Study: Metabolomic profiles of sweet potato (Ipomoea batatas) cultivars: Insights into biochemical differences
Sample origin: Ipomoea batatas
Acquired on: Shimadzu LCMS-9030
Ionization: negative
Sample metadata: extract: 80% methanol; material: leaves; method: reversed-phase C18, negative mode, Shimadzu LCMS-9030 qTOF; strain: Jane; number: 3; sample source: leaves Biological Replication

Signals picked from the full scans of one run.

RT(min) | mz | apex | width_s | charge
4.26 | 289.108 | 1.8e3 | 5 | -
4.26 | 523.217 | 1.7e3 | 7 | -
4.26 | 507.207 | 1.1e3 | 2 | -
4.26 | 473.232 | 2.6e3 | 5 | 1
4.26 | 713.306 | 2.2e3 | 2 | -
4.26 | 574.243 | 1.4e3 | 5 | -
4.26 | 535.182 | 1.1e3 | 6 | -
4.26 | 761.273 | 1.1e3 | 2 | -
4.26 | 642.231 | 1.1e3 | 4 | -
4.27 | 805.332 | 2.7e3 | 5 | -
4.27 | 701.280 | 2.5e3 | 2 | -
4.27 | 659.238 | 1.6e3 | 6 | -
4.27 | 545.298 | 1.6e3 | 7 | -
4.27 | 515.230 | 1.4e3 | 4 | -
4.27 | 561.198 | 2.9e3 | 6 | -
4.27 | 643.239 | 2.1e3 | 8 | -
4.27 | 570.228 | 1.2e3 | 13 | -
4.27 | 503.189 | 2.1e3 | 4 | -
4.27 | 702.267 | 1.4e3 | 3 | -
4.27 | 618.266 | 1.3e3 | 5 | -
4.27 | 571.289 | 1.3e3 | 7 | -
4.27 | 593.138 | 1.2e3 | 2 | -
4.27 | 725.247 | 1.2e3 | 6 | -
4.27 | 669.321 | 1.1e3 | 3 | -
4.27 | 468.179 | 1.1e3 | 3 | -
4.28 | 574.306 | 1.5e3 | 5 | -
4.28 | 671.134 | 1.5e3 | 3 | -
4.28 | 547.216 | 1.2e3 | 4 | -
4.28 | 641.228 | 2.5e3 | 5 | -
4.28 | 648.278 | 1.5e3 | 7 | -
4.28 | 717.221 | 1.1e3 | 3 | -
4.29 | 457.176 | 3.1e3 | 7 | 1
4.29 | 574.295 | 1.4e3 | 2 | -
4.29 | 631.297 | 1.1e3 | 3 | -
4.29 | 493.211 | 3.7e3 | 4 | -
4.29 | 595.144 | 2.9e3 | 5 | 1
4.29 | 507.205 | 1.4e3 | 3 | -
4.29 | 806.334 | 1.3e3 | 4 | -
4.29 | 775.284 | 1.2e3 | 11 | -
4.29 | 523.186 | 1.2e3 | 8 | -
4.29 | 456.167 | 1.1e3 | 3 | -
4.29 | 561.271 | 1.1e3 | 3 | -
4.29 | 644.243 | 1.0e3 | 8 | -
4.29 | 617.263 | 3.1e3 | 5 | -
4.29 | 545.204 | 2.6e3 | 5 | 1
4.29 | 744.354 | 2.4e3 | 4 | -
4.29 | 597.160 | 1.6e3 | 5 | -
4.29 | 609.348 | 1.2e3 | 4 | -
4.29 | 457.245 | 1.1e3 | 9 | -
4.30 | 547.313 | 3.6e3 | 8 | 1
4.30 | 515.244 | 2.2e3 | 2 | -
4.30 | 409.118 | 1.9e3 | 4 | -
4.30 | 697.310 | 1.5e3 | 10 | 1
4.30 | 531.179 | 2.3e3 | 6 | -
4.30 | 475.154 | 1.9e3 | 5 | 1
4.30 | 949.838 | 1.6e3 | 1 | -
4.30 | 578.216 | 1.4e3 | 5 | -
4.30 | 597.223 | 2.0e3 | 6 | -
4.31 | 648.221 | 1.5e3 | 7 | -
4.31 | 629.227 | 1.2e3 | 7 | -
4.31 | 703.264 | 1.1e3 | 1 | -
4.31 | 549.242 | 1.0e3 | 1 | -
4.31 | 903.667 | 1.7e3 | 4 | -
4.31 | 529.302 | 1.6e3 | 1 | -
4.31 | 615.248 | 1.4e3 | 15 | -
4.32 | 659.273 | 1.7e3 | 10 | -
4.32 | 744.262 | 1.2e3 | 6 | -
4.32 | 709.395 | 1.2e3 | 4 | -
4.32 | 439.153 | 2.8e3 | 6 | -
4.32 | 733.287 | 2.1e3 | 11 | -
4.32 | 949.878 | 1.2e3 | 3 | -
4.32 | 467.196 | 2.0e3 | 4 | -
4.32 | 712.364 | 1.9e3 | 6 | 1
4.32 | 676.271 | 1.2e3 | 6 | -
4.33 | 537.226 | 3.4e3 | 6 | 1
4.33 | 511.183 | 2.9e3 | 6 | 1
4.33 | 743.258 | 2.9e3 | 5 | -
4.33 | 571.226 | 2.1e3 | 5 | -
4.33 | 490.281 | 2.0e3 | 5 | -
4.33 | 610.203 | 2.0e3 | 5 | -
4.33 | 601.278 | 1.3e3 | 8 | -
4.33 | 699.270 | 1.3e3 | 4 | -
4.33 | 966.664 | 3.0e3 | 6 | 1
4.33 | 935.436 | 1.7e3 | 5 | 1
4.33 | 773.383 | 1.4e3 | 5 | 1
4.33 | 561.282 | 1.3e3 | 2 | -
4.33 | 583.240 | 1.2e3 | 5 | -
4.34 | 565.209 | 3.2e3 | 5 | 1
4.34 | 577.231 | 1.6e3 | 6 | 1
4.34 | 695.286 | 1.1e3 | 2 | -
4.34 | 603.299 | 2.2e3 | 4 | -
4.34 | 649.306 | 1.8e3 | 5 | 1
4.34 | 669.277 | 1.7e3 | 7 | -
4.34 | 567.255 | 1.6e3 | 11 | -
4.34 | 523.223 | 1.3e3 | 6 | -
4.35 | 467.192 | 1.6e3 | 3 | -
4.35 | 648.292 | 1.1e3 | 2 | -
4.35 | 675.268 | 1.9e3 | 12 | -
4.35 | 433.208 | 1.8e3 | 8 | -
4.35 | 376.206 | 1.7e3 | 4 | -
4.35 | 390.193 | 1.5e3 | 6 | -
4.35 | 400.182 | 1.4e3 | 7 | -
4.36 | 950.845 | 1.1e3 | 2 | -
4.36 | 737.287 | 1.8e3 | 6 | 1
4.36 | 367.153 | 2.6e3 | 7 | 1
4.36 | 436.225 | 2.2e3 | 5 | 1
4.36 | 745.365 | 1.9e3 | 9 | -
4.36 | 939.803 | 1.4e3 | 5 | -
4.36 | 641.262 | 1.4e3 | 7 | -
4.37 | 417.213 | 1.6e3 | 6 | -
4.37 | 781.272 | 1.5e3 | 5 | -
4.37 | 633.209 | 1.2e3 | 3 | -
4.38 | 717.281 | 4.0e3 | 5 | 1
4.38 | 687.232 | 1.4e3 | 7 | 1
4.38 | 674.293 | 3.4e3 | 6 | -
4.38 | 505.229 | 2.2e3 | 9 | -
4.38 | 683.276 | 1.5e3 | 5 | -
4.38 | 773.326 | 1.4e3 | 5 | -
4.38 | 539.244 | 1.0e3 | 4 | -
4.39 | 456.201 | 3.4e3 | 5 | 1
4.39 | 675.277 | 2.1e3 | 3 | -
4.39 | 484.204 | 1.1e3 | 6 | -
4.39 | 395.139 | 3.1e3 | 5 | 1
4.39 | 707.330 | 2.1e3 | 8 | -
4.39 | 561.292 | 1.4e3 | 3 | -
4.39 | 572.254 | 1.4e3 | 4 | -
4.39 | 663.303 | 1.9e3 | 4 | -
4.39 | 727.263 | 1.8e3 | 5 | -
4.39 | 719.295 | 1.4e3 | 12 | -
4.40 | 667.290 | 3.4e3 | 7 | 1
4.40 | 483.201 | 3.2e3 | 5 | -
4.40 | 622.296 | 3.1e3 | 6 | -
4.40 | 687.266 | 2.8e3 | 6 | 1
4.40 | 451.210 | 2.1e3 | 7 | 1
4.40 | 469.229 | 2.0e3 | 7 | -
4.40 | 485.199 | 1.6e3 | 6 | -
4.40 | 455.228 | 1.5e3 | 6 | -
4.40 | 447.223 | 1.5e3 | 6 | -
4.40 | 679.298 | 1.4e3 | 6 | -
4.40 | 583.217 | 1.2e3 | 2 | -
4.40 | 597.264 | 1.2e3 | 5 | -
4.40 | 541.266 | 3.7e3 | 5 | -
4.40 | 415.163 | 1.5e3 | 9 | -
4.40 | 679.246 | 1.2e3 | 2 | -
4.40 | 615.257 | 1.1e3 | 2 | -
4.40 | 705.252 | 1.0e3 | 4 | -
4.40 | 495.260 | 4.1e3 | 4 | 1
4.40 | 489.228 | 1.1e3 | 7 | -
4.40 | 515.227 | 1.1e3 | 3 | -
4.40 | 676.277 | 1.0e3 | 5 | -
4.41 | 453.218 | 1.9e3 | 4 | -
4.41 | 337.133 | 3.7e3 | 5 | 1
4.42 | 542.269 | 1.4e3 | 6 | -
4.42 | 713.284 | 1.1e3 | 3 | -
4.42 | 671.237 | 1.3e3 | 7 | -
4.42 | 689.280 | 1.2e3 | 5 | -
4.42 | 657.311 | 1.7e3 | 5 | -
4.42 | 675.269 | 1.7e3 | 9 | -
4.42 | 551.257 | 1.6e3 | 5 | -
4.42 | 407.138 | 1.5e3 | 5 | -
4.43 | 561.279 | 1.7e3 | 2 | -
4.43 | 757.274 | 1.3e3 | 5 | 1
4.43 | 659.237 | 1.3e3 | 7 | -
4.43 | 632.320 | 1.2e3 | 4 | -
4.44 | 619.277 | 3.0e3 | 10 | -
4.44 | 531.282 | 1.7e3 | 8 | 1
4.44 | 701.270 | 1.7e3 | 2 | -
4.44 | 613.247 | 1.2e3 | 9 | -
4.44 | 574.325 | 1.1e3 | 5 | -
4.44 | 549.236 | 3.5e3 | 7 | -
4.44 | 293.107 | 1.5e3 | 5 | -
4.45 | 401.088 | 1.7e3 | 6 | 1
4.45 | 550.239 | 1.3e3 | 5 | -
4.45 | 449.197 | 1.2e3 | 4 | -
4.45 | 679.259 | 1.1e3 | 2 | -
4.45 | 487.392 | 1.1e3 | 4 | -
4.46 | 699.353 | 1.9e3 | 2 | -
4.46 | 929.465 | 1.3e3 | 8 | -
4.46 | 481.205 | 1.1e3 | 4 | -
4.46 | 751.263 | 1.4e3 | 6 | 1
4.46 | 480.199 | 1.1e3 | 8 | -
4.47 | 597.260 | 1.4e3 | 2 | -
4.47 | 515.260 | 1.3e3 | 1 | -
4.47 | 553.227 | 2.6e3 | 8 | 1
4.47 | 749.341 | 1.2e3 | 7 | -
4.48 | 537.200 | 1.6e3 | 5 | -
4.48 | 557.171 | 1.6e3 | 6 | -
4.48 | 225.150 | 1.5e3 | 5 | -
4.48 | 731.287 | 1.5e3 | 6 | -
4.48 | 707.271 | 1.4e3 | 6 | 1
4.48 | 659.276 | 1.1e3 | 2 | -
4.48 | 623.328 | 1.1e3 | 11 | -
4.48 | 479.196 | 3.2e3 | 12 | -
4.48 | 659.330 | 1.5e3 | 5 | -
4.48 | 581.225 | 2.0e3 | 7 | 1
4.48 | 537.233 | 1.6e3 | 6 | -
4.49 | 357.062 | 2.0e3 | 5 | -
4.49 | 699.357 | 1.6e3 | 3 | 1
4.49 | 493.210 | 1.2e3 | 2 | -
4.49 | 599.274 | 3.0e3 | 5 | -
